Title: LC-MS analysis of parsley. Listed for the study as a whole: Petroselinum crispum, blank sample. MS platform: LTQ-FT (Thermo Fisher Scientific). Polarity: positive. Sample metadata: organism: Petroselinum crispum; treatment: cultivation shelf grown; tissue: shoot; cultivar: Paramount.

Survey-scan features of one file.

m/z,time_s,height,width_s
552.8569,558,4.0e4,10
691.0672,558,4.0e4,14
552.8768,561,5.6e4,11
368.5896,565,3.7e4,13
552.8854,567,7.3e4,15
267.0129,569,8.4e4,12
1348.9168,569,3.7e4,20
266.0173,571,8.3e4,6
467.9265,571,4.7e4,14
502.6196,573,1.0e5,16
424.9552,573,6.9e4,12
1105.7336,573,6.6e4,8
151.0347,573,4.6e4,16
552.9031,575,1.3e5,16
691.1237,575,1.3e5,16
789.8498,575,9.4e4,14
1382.2007,575,8.6e4,12
394.9339,575,5.1e4,19
538.9352,575,4.2e4,30
1105.7765,577,7.9e4,14
368.6022,577,5.7e4,16
425.3066,577,4.9e4,22
197.0406,579,5.9e4,23
371.9572,579,4.3e4,40
691.0745,581,1.4e5,12
502.6056,581,1.2e5,10
424.9551,581,9.3e4,30
394.9109,581,7.9e4,12
460.7239,581,5.5e4,32
394.9728,581,4.4e4,20
257.9770,583,1.2e5,23
266.0163,583,1.1e5,30
502.6161,583,1.1e5,11
789.8149,583,8.8e4,22
192.0609,583,7.0e4,34
425.2953,583,5.7e4,25
197.0402,583,5.4e4,21
208.0393,583,5.2e4,42
400.9385,583,5.0e4,28
1121.8948,583,4.9e4,14
